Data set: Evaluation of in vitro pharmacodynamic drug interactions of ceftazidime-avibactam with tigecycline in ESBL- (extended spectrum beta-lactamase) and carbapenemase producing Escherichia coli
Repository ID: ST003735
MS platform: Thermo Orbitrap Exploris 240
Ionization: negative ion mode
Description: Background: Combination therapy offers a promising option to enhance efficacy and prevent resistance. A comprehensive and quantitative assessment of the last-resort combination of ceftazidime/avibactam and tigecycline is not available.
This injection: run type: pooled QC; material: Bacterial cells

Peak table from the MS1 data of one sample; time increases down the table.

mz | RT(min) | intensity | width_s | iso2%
285.1709 | 0.80 | 3.1e5 | 6 | -
211.1705 | 0.81 | 1.0e6 | 5 | -
283.2280 | 0.81 | 1.0e6 | 4 | -
722.5061 | 0.81 | 8.8e5 | 5 | -
771.5174 | 0.81 | 5.5e5 | 5 | -
247.1705 | 0.81 | 4.7e5 | 11 | -
195.0778 | 0.81 | 3.9e5 | 5 | -
762.5005 | 0.81 | 3.2e5 | 3 | -
345.1922 | 0.81 | 3.0e5 | 8 | -
339.1641 | 0.81 | 3.0e5 | 3 | -
325.2387 | 0.81 | 2.9e5 | 6 | -
355.1956 | 0.81 | 2.8e5 | 4 | -
285.2073 | 0.81 | 2.5e5 | 6 | -
759.5173 | 0.82 | 1.9e6 | 5 | -
299.2593 | 0.82 | 1.7e6 | 5 | -
705.4708 | 0.82 | 1.3e6 | 4 | -
79.9438 | 0.82 | 1.1e6 | 4 | -
665.4397 | 0.82 | 1.1e6 | 5 | -
731.4863 | 0.82 | 9.6e5 | 5 | -
83.0584 | 0.82 | 8.7e5 | 4 | -
707.4868 | 0.82 | 6.7e5 | 5 | -
295.2280 | 0.82 | 6.7e5 | 6 | -
251.2017 | 0.82 | 5.5e5 | 5 | -
295.1374 | 0.82 | 5.2e5 | 3 | -
313.2387 | 0.82 | 4.6e5 | 5 | -
149.0610 | 0.82 | 4.3e5 | 4 | -
789.5281 | 0.82 | 4.2e5 | 5 | -
82.8345 | 0.82 | 4.0e5 | 5 | -
261.1498 | 0.82 | 3.7e5 | 4 | -
80.0553 | 0.82 | 3.7e5 | 3 | -
83.1699 | 0.82 | 2.3e5 | 3 | -
269.2123 | 0.83 | 2.3e6 | 5 | -
255.1968 | 0.83 | 2.0e6 | 4 | -
787.5486 | 0.83 | 5.7e5 | 5 | -
735.4822 | 0.83 | 4.9e5 | 5 | -
287.1867 | 0.83 | 3.7e5 | 7 | -
289.1659 | 0.83 | 3.5e5 | 5 | -
317.1608 | 0.83 | 3.3e5 | 5 | -
663.4240 | 0.83 | 2.7e5 | 4 | -
167.0715 | 0.83 | 2.6e5 | 5 | -
285.2438 | 0.83 | 2.4e5 | 3 | -
153.0924 | 0.83 | 2.3e5 | 4 | -
285.1346 | 0.83 | 2.2e5 | 5 | -
363.2395 | 0.83 | 2.1e5 | 5 | -
357.1924 | 0.83 | 1.7e5 | 5 | -
437.2401 | 0.83 | 1.5e5 | 5 | -
155.0716 | 0.84 | 1.9e6 | 4 | -
271.2280 | 0.84 | 1.8e6 | 3 | -
106.0412 | 0.84 | 1.8e6 | 5 | -
195.1392 | 0.84 | 1.3e6 | 5 | -
257.1396 | 0.84 | 6.0e5 | 5 | -
305.1796 | 0.84 | 5.2e5 | 6 | -
763.5124 | 0.84 | 5.1e5 | 5 | -
341.1798 | 0.84 | 4.6e5 | 3 | -
223.1342 | 0.84 | 4.5e5 | 10 | -
307.1951 | 0.84 | 4.5e5 | 3 | -
267.1968 | 0.84 | 4.4e5 | 4 | -
291.1641 | 0.84 | 4.2e5 | 4 | -
283.1916 | 0.84 | 4.0e5 | 5 | -
253.1811 | 0.84 | 3.9e5 | 5 | -
303.1813 | 0.84 | 3.4e5 | 8 | -
303.1453 | 0.84 | 3.1e5 | 3 | -
679.4549 | 0.84 | 3.1e5 | 4 | -
305.1971 | 0.84 | 3.1e5 | 5 | -
375.2033 | 0.84 | 3.1e5 | 7 | -
95.0503 | 0.84 | 3.0e5 | 3 | -
421.2451 | 0.84 | 3.0e5 | 5 | -
257.1762 | 0.84 | 2.8e5 | 5 | -
111.0453 | 0.84 | 2.7e5 | 3 | -
271.1552 | 0.84 | 2.7e5 | 3 | -
273.1345 | 0.84 | 2.2e5 | 6 | -
245.1396 | 0.84 | 2.1e5 | 4 | -
379.2344 | 0.84 | 2.1e5 | 4 | -
387.2760 | 0.84 | 2.0e5 | 3 | -
313.2025 | 0.84 | 2.0e5 | 3 | -
115.0402 | 0.84 | 1.5e5 | 11 | -
113.0609 | 0.86 | 1.4e6 | 4 | -
183.1392 | 0.86 | 8.8e5 | 4 | -
241.1811 | 0.86 | 8.2e5 | 3 | -
305.1608 | 0.86 | 7.9e5 | 3 | -
243.1967 | 0.86 | 7.9e5 | 3 | -
241.1083 | 0.86 | 6.5e5 | 4 | -
363.2030 | 0.86 | 6.4e5 | 5 | -
99.0452 | 0.86 | 5.6e5 | 6 | -
277.1446 | 0.86 | 5.4e5 | 5 | -
257.2124 | 0.86 | 5.4e5 | 4 | -
321.1556 | 0.86 | 5.2e5 | 3 | -
241.1447 | 0.86 | 5.1e5 | 8 | -
379.1980 | 0.86 | 5.0e5 | 3 | -
229.1810 | 0.86 | 4.9e5 | 3 | -
247.1917 | 0.86 | 4.9e5 | 3 | -
362.2916 | 0.86 | 4.7e5 | 4 | -
87.0452 | 0.86 | 3.7e5 | 6 | -
321.1921 | 0.86 | 3.7e5 | 4 | -
97.0660 | 0.86 | 3.6e5 | 8 | -
327.1640 | 0.86 | 3.3e5 | 5 | -
251.1291 | 0.86 | 3.0e5 | 5 | -
195.1029 | 0.86 | 3.0e5 | 3 | -
243.1240 | 0.86 | 2.9e5 | 5 | -
333.1561 | 0.86 | 2.5e5 | 4 | -
183.0220 | 0.86 | 2.2e5 | 3 | -
251.1654 | 0.86 | 1.7e5 | 5 | -
335.1717 | 0.86 | 1.3e5 | 4 | -
220.1465 | 0.87 | 1.5e6 | 3 | -
728.5230 | 0.87 | 1.3e6 | 10 | -
356.1720 | 0.87 | 8.1e5 | 2 | -
269.1395 | 0.87 | 7.9e5 | 5 | -
227.1655 | 0.87 | 7.8e5 | 3 | -
169.1236 | 0.87 | 7.7e5 | 2 | -
76.4999 | 0.87 | 4.1e5 | 2 | -
298.0248 | 0.87 | 3.5e5 | 4 | -
281.1758 | 0.87 | 3.5e5 | 3 | -
73.2947 | 0.87 | 3.3e5 | 2 | -
229.1447 | 0.87 | 3.2e5 | 4 | -
243.1603 | 0.87 | 2.5e5 | 5 | -
211.0978 | 0.87 | 2.3e5 | 5 | -
740.5227 | 0.87 | 2.3e5 | 2 | -
275.1503 | 0.87 | 2.2e5 | 2 | -
233.1760 | 0.87 | 2.1e5 | 2 | -
352.2135 | 0.87 | 2.0e5 | 3 | -
299.1866 | 0.87 | 1.7e5 | 3 | -
263.1652 | 0.87 | 1.7e5 | 3 | -
327.2181 | 0.87 | 1.6e5 | 4 | -
237.1131 | 0.87 | 1.6e5 | 2 | -
319.1400 | 0.87 | 1.3e5 | 2 | -
209.1548 | 0.88 | 1.2e6 | 4 | -
213.1498 | 0.88 | 1.1e6 | 3 | -
700.4916 | 0.88 | 5.7e5 | 9 | -
348.2760 | 0.88 | 4.7e5 | 2 | -
215.1654 | 0.88 | 4.2e5 | 3 | -
227.1291 | 0.88 | 4.1e5 | 9 | -
201.1134 | 0.88 | 3.5e5 | 2 | -
266.0785 | 0.88 | 3.0e5 | 8 | -
201.1497 | 0.88 | 2.4e5 | 2 | -
712.4916 | 0.88 | 2.3e5 | 2 | -
231.1604 | 0.88 | 2.1e5 | 4 | -
267.1605 | 0.88 | 1.8e5 | 6 | -
213.1133 | 0.88 | 1.7e5 | 2 | -
266.0745 | 0.88 | 1.6e5 | 5 | -
215.1291 | 0.88 | 1.5e5 | 4 | -
242.1763 | 0.89 | 2.2e6 | 2 | -
481.2575 | 0.89 | 1.7e6 | 2 | -
143.1079 | 0.89 | 1.6e6 | 2 | -
249.1134 | 0.89 | 1.3e6 | 3 | -
483.2731 | 0.89 | 1.2e6 | 2 | -
634.4452 | 0.89 | 7.3e5 | 8 | -
424.2476 | 0.89 | 5.6e5 | 2 | -
155.1080 | 0.89 | 5.1e5 | 2 | -
173.1185 | 0.89 | 4.1e5 | 3 | -
465.2819 | 0.89 | 4.0e5 | 2 | -
495.2733 | 0.89 | 3.9e5 | 2 | -
185.1185 | 0.89 | 2.7e5 | 3 | -
259.1089 | 0.89 | 2.1e5 | 2 | -
169.0985 | 0.89 | 2.0e5 | 3 | -
351.1853 | 0.89 | 1.7e5 | 2 | -
219.1028 | 0.89 | 1.6e5 | 2 | -
494.2890 | 0.89 | 1.6e5 | 2 | -
320.2445 | 0.89 | 1.5e5 | 2 | -
159.1029 | 0.89 | 1.1e5 | 4 | -
416.3753 | 0.90 | 6.7e5 | 2 | -
674.4761 | 0.90 | 5.6e5 | 10 | -
730.5396 | 0.90 | 4.7e5 | 11 | -
632.4294 | 0.90 | 3.9e5 | 5 | -
676.4925 | 0.90 | 2.8e5 | 9 | -
179.0383 | 0.90 | 2.7e5 | 11 | -
313.0997 | 0.90 | 2.3e5 | 2 | -
186.1138 | 0.90 | 2.2e5 | 2 | -
306.0768 | 0.90 | 2.0e5 | 4 | -
76.6114 | 0.90 | 1.8e5 | 10 | -
732.5176 | 0.90 | 1.8e5 | 7 | -
730.5038 | 0.90 | 1.8e5 | 7 | -
710.4761 | 0.90 | 1.3e5 | 3 | -
133.0144 | 0.90 | 1.0e5 | 6 | -
76.4999 | 0.91 | 6.9e5 | 8 | -
79.3906 | 0.91 | 2.1e5 | 9 | -
704.4874 | 0.91 | 2.0e5 | 7 | -
217.0032 | 0.91 | 1.4e5 | 6 | -
96.9698 | 0.91 | 1.3e5 | 4 | -
201.0257 | 0.92 | 7.0e5 | 5 | 17
691.5113 | 0.92 | 3.8e5 | 9 | -
79.6145 | 0.92 | 2.1e5 | 4 | -
123.9022 | 0.92 | 1.8e5 | 6 | -
78.0573 | 0.92 | 1.2e5 | 8 | -
133.9919 | 0.92 | 1.1e5 | 4 | -
141.0171 | 0.93 | 1.0e6 | 12 | -
165.0229 | 0.93 | 3.5e5 | 17 | -
191.0199 | 0.93 | 3.0e5 | 5 | -
156.9911 | 0.93 | 2.4e5 | 25 | -
648.4607 | 0.93 | 1.7e5 | 8 | -
677.4954 | 0.94 | 1.3e5 | 9 | -
102.0562 | 0.94 | 1.1e5 | 17 | -
79.6145 | 0.95 | 2.0e5 | 2 | -
688.5242 | 0.96 | 1.1e5 | 6 | -
129.0559 | 0.97 | 7.7e5 | 11 | -
756.5541 | 0.97 | 1.1e5 | 10 | -
705.5156 | 0.97 | 9.6e4 | 5 | -
192.0828 | 0.98 | 1.1e5 | 2 | -
315.1816 | 0.98 | 1.0e5 | 3 | -
340.1882 | 0.99 | 1.3e6 | 4 | -
376.1651 | 0.99 | 1.0e6 | 4 | 38
249.1359 | 0.99 | 3.8e5 | 4 | -
243.1715 | 0.99 | 2.9e5 | 4 | -
403.1841 | 0.99 | 2.3e5 | 8 | -
314.2087 | 0.99 | 1.5e5 | 9 | -
374.1728 | 0.99 | 9.5e4 | 3 | -
187.0978 | 0.99 | 9.0e4 | 13 | -
61.0181 | 1.00 | 2.2e6 | 8 | -
330.2038 | 1.00 | 9.7e4 | 7 | -
134.8948 | 1.03 | 1.3e6 | 16 | -
135.8949 | 1.03 | 1.3e5 | 18 | -
61.9884 | 1.04 | 1.6e6 | 11 | -
229.1559 | 1.05 | 2.7e5 | 5 | -
163.0403 | 1.05 | 1.3e5 | 7 | -
378.2172 | 1.05 | 9.1e4 | 13 | -
61.0181 | 1.07 | 2.1e6 | 4 | -
241.1196 | 1.08 | 1.6e5 | 10 | -
127.0014 | 1.08 | 8.9e4 | 25 | -
136.8918 | 1.09 | 3.5e5 | 18 | -
167.8369 | 1.12 | 8.9e5 | 4 | -
134.8649 | 1.12 | 2.0e5 | 20 | -
106.0412 | 1.14 | 1.5e6 | 4 | -
157.1236 | 1.15 | 1.8e6 | 3 | -
169.8339 | 1.16 | 8.8e5 | 9 | -
167.8369 | 1.17 | 1.0e6 | 6 | -
171.8321 | 1.17 | 3.4e5 | 9 | -
352.2136 | 1.17 | 2.9e5 | 40 | -
338.1978 | 1.17 | 1.1e5 | 10 | -
313.0789 | 1.17 | 8.8e4 | 20 | -
173.8293 | 1.18 | 1.4e5 | 11 | -
65.0146 | 1.19 | 7.0e5 | 4 | -
131.0364 | 1.19 | 1.2e5 | 3 | -
61.9884 | 1.20 | 2.3e6 | 6 | -
111.0201 | 1.20 | 1.6e6 | 3 | -
194.9061 | 1.22 | 2.7e5 | 9 | -
160.9357 | 1.22 | 1.0e5 | 10 | -
136.8634 | 1.22 | 9.5e4 | 15 | -
131.0366 | 1.23 | 1.0e5 | 4 | -
79.6146 | 1.24 | 1.2e5 | 6 | -
79.3906 | 1.24 | 8.9e4 | 4 | -
130.9444 | 1.25 | 3.1e5 | 17 | -
208.9349 | 1.25 | 1.4e5 | 6 | -
770.4947 | 1.25 | 9.8e4 | 10 | -
172.9581 | 1.26 | 8.9e5 | 11 | -
292.8918 | 1.26 | 4.3e5 | 11 | -
239.1264 | 1.26 | 2.1e5 | 4 | -
328.1688 | 1.26 | 1.6e5 | 9 | -
293.1801 | 1.26 | 1.6e5 | 4 | -
218.1049 | 1.26 | 9.2e4 | 16 | -
119.0171 | 1.27 | 7.6e5 | 21 | -
196.9945 | 1.27 | 4.8e5 | 12 | -
179.0384 | 1.27 | 4.6e5 | 21 | -
253.1115 | 1.27 | 4.1e5 | 4 | -
292.9462 | 1.27 | 1.6e5 | 13 | -
166.9840 | 1.27 | 1.2e5 | 20 | -
277.1481 | 1.27 | 9.0e4 | 3 | -
109.0409 | 1.28 | 1.6e6 | 4 | -
120.0569 | 1.28 | 1.3e6 | 7 | -
232.9249 | 1.28 | 9.7e5 | 11 | -
97.0408 | 1.28 | 7.9e5 | 4 | -
65.9986 | 1.28 | 7.0e5 | 4 | -
136.0518 | 1.28 | 5.6e5 | 4 | -
148.0518 | 1.28 | 5.6e5 | 4 | -
105.0460 | 1.28 | 4.7e5 | 6 | -
150.0675 | 1.28 | 4.1e5 | 4 | -
100.9338 | 1.28 | 4.0e5 | 16 | -
310.9024 | 1.28 | 4.0e5 | 12 | -
138.0675 | 1.28 | 3.7e5 | 8 | -
177.0784 | 1.28 | 3.4e5 | 17 | -
123.0566 | 1.28 | 3.1e5 | 7 | -
154.9476 | 1.28 | 2.9e5 | 11 | -
96.0568 | 1.28 | 2.7e5 | 8 | -
221.0309 | 1.28 | 1.3e5 | 17 | -
164.0832 | 1.28 | 1.2e5 | 11 | -
756.5543 | 1.28 | 1.1e5 | 11 | -
96.9697 | 1.28 | 1.0e5 | 11 | -
256.9613 | 1.29 | 8.5e5 | 12 | -
99.0201 | 1.29 | 6.8e5 | 3 | -
82.0299 | 1.29 | 5.2e5 | 4 | -
108.0205 | 1.29 | 5.1e5 | 4 | -
205.0733 | 1.29 | 4.6e5 | 17 | -
110.0361 | 1.29 | 3.8e5 | 4 | -
175.0627 | 1.29 | 3.5e5 | 23 | -
162.0788 | 1.29 | 2.3e5 | 7 | -
162.0675 | 1.29 | 2.2e5 | 8 | -
119.0363 | 1.29 | 1.9e5 | 2 | -
233.9245 | 1.29 | 1.7e5 | 12 | -
334.9389 | 1.29 | 1.7e5 | 11 | -
255.1004 | 1.29 | 1.4e5 | 6 | -
712.4916 | 1.29 | 1.2e5 | 11 | -
635.4485 | 1.29 | 1.2e5 | 7 | -
353.2167 | 1.29 | 1.2e5 | 26 | -
234.9217 | 1.29 | 1.1e5 | 13 | -
173.9577 | 1.29 | 9.3e4 | 11 | -
171.0679 | 1.30 | 1.2e6 | 17 | -
183.0678 | 1.30 | 3.0e5 | 17 | -
309.1748 | 1.30 | 2.6e5 | 8 | -
228.0894 | 1.30 | 2.0e5 | 7 | -
230.1049 | 1.30 | 1.3e5 | 20 | -
680.4707 | 1.30 | 1.3e5 | 16 | -
282.1112 | 1.30 | 1.0e5 | 9 | -
258.9580 | 1.30 | 9.2e4 | 9 | -
291.1115 | 1.30 | 8.8e4 | 6 | -
131.0365 | 1.31 | 1.9e6 | 4 | 6
132.0569 | 1.31 | 1.4e6 | 4 | -
186.0788 | 1.31 | 1.2e6 | 7 | -
121.0521 | 1.31 | 1.2e6 | 7 | -
130.0412 | 1.31 | 1.2e6 | 7 | -
163.0628 | 1.31 | 1.2e6 | 16 | -
147.0678 | 1.31 | 1.0e6 | 7 | -
90.0099 | 1.31 | 7.7e5 | 4 | -
116.0256 | 1.31 | 6.9e5 | 4 | -
94.9807 | 1.31 | 4.3e5 | 21 | -
161.0835 | 1.31 | 4.1e5 | 7 | -
106.0434 | 1.31 | 3.5e5 | 5 | -
135.0678 | 1.31 | 3.1e5 | 4 | -
117.0208 | 1.31 | 3.0e5 | 4 | -
106.0556 | 1.31 | 2.9e5 | 3 | -
201.0897 | 1.31 | 2.5e5 | 6 | -
146.0555 | 1.31 | 2.2e5 | 11 | -
80.0255 | 1.31 | 2.0e5 | 7 | -
158.0726 | 1.31 | 1.7e5 | 17 | -
178.0624 | 1.31 | 1.6e5 | 6 | -
191.0941 | 1.31 | 1.5e5 | 22 | -
249.1498 | 1.31 | 1.3e5 | 9 | -
158.0555 | 1.31 | 1.2e5 | 14 | -
226.1101 | 1.31 | 1.1e5 | 12 | -
203.0941 | 1.31 | 1.1e5 | 13 | -
180.0781 | 1.31 | 1.0e5 | 9 | -
135.0566 | 1.31 | 8.8e4 | 6 | -
61.0183 | 1.32 | 1.9e6 | 6 | -
316.9825 | 1.32 | 1.2e5 | 10 | -
94.0412 | 1.32 | 1.1e5 | 6 | -
257.9609 | 1.32 | 1.0e5 | 11 | -
314.9282 | 1.32 | 9.6e4 | 11 | -
280.9977 | 1.32 | 9.5e4 | 10 | -
311.9019 | 1.32 | 9.3e4 | 9 | -
155.0020 | 1.33 | 2.2e6 | 22 | -
265.1481 | 1.33 | 9.7e5 | 22 | -
112.0235 | 1.33 | 4.4e5 | 12 | -
351.2215 | 1.33 | 2.8e5 | 12 | -
117.9288 | 1.33 | 2.7e5 | 20 | -
337.2059 | 1.33 | 1.2e5 | 17 | -
293.8913 | 1.33 | 1.0e5 | 8 | -
193.0232 | 1.33 | 9.0e4 | 10 | -
379.2529 | 1.34 | 1.7e5 | 19 | -
219.1029 | 1.34 | 1.3e5 | 4 | -
397.2272 | 1.34 | 1.2e5 | 16 | -
685.4629 | 1.35 | 2.6e5 | 21 | -
190.0736 | 1.35 | 2.4e5 | 8 | -
164.0661 | 1.35 | 1.2e5 | 8 | -
146.0362 | 1.35 | 1.1e5 | 9 | -
120.0205 | 1.36 | 1.9e5 | 4 | -
115.0151 | 1.36 | 1.4e5 | 3 | -
98.0361 | 1.36 | 1.1e5 | 16 | -
140.0468 | 1.36 | 1.1e5 | 8 | -
116.9287 | 1.37 | 2.0e6 | 13 | -
100.9994 | 1.37 | 8.2e5 | 5 | -
90.0099 | 1.37 | 6.8e5 | 4 | -
108.0205 | 1.37 | 4.9e5 | 4 | -
166.0545 | 1.37 | 3.2e5 | 22 | -
97.0045 | 1.37 | 1.6e5 | 9 | -
203.9397 | 1.37 | 1.1e5 | 17 | -
694.9879 | 1.37 | 1.0e5 | 19 | -
183.1392 | 1.37 | 9.3e4 | 12 | -
716.0086 | 1.37 | 9.0e4 | 7 | -
225.1110 | 1.39 | 1.4e5 | 4 | -
299.2593 | 1.39 | 1.3e5 | 9 | -
239.0959 | 1.39 | 1.1e5 | 5 | -
275.0114 | 1.39 | 1.0e5 | 13 | -
305.2158 | 1.40 | 5.2e5 | 12 | -
291.2002 | 1.41 | 1.6e6 | 12 | -
155.1080 | 1.41 | 2.7e5 | 6 | -
319.2316 | 1.41 | 1.9e5 | 12 | -
299.1491 | 1.41 | 1.6e5 | 12 | -
315.2544 | 1.41 | 1.3e5 | 4 | -
263.1289 | 1.42 | 2.0e5 | 6 | -
293.1272 | 1.42 | 1.7e5 | 12 | -
169.1236 | 1.42 | 1.7e5 | 4 | -
268.1317 | 1.42 | 1.3e5 | 6 | -
680.9722 | 1.42 | 1.2e5 | 18 | -
162.9826 | 1.42 | 1.0e5 | 14 | -
228.1006 | 1.42 | 9.0e4 | 10 | -
237.0896 | 1.43 | 4.7e5 | 6 | -
211.0740 | 1.43 | 4.2e5 | 6 | -
212.0944 | 1.43 | 4.1e5 | 6 | -
210.0787 | 1.43 | 4.1e5 | 13 | -
174.0787 | 1.43 | 3.9e5 | 11 | -
227.1053 | 1.43 | 3.5e5 | 7 | -
189.0784 | 1.43 | 3.4e5 | 7 | -
188.0580 | 1.43 | 2.5e5 | 16 | -
182.0475 | 1.43 | 2.3e5 | 6 | -
204.0893 | 1.43 | 2.2e5 | 17 | -
251.1053 | 1.43 | 2.1e5 | 11 | -
224.0944 | 1.43 | 1.9e5 | 17 | -
243.1002 | 1.43 | 1.8e5 | 7 | -
305.1271 | 1.43 | 1.7e5 | 11 | -
229.0845 | 1.43 | 1.6e5 | 8 | -
189.0897 | 1.43 | 1.4e5 | 14 | -
430.2355 | 1.43 | 1.3e5 | 6 | -
176.0580 | 1.43 | 1.2e5 | 19 | -
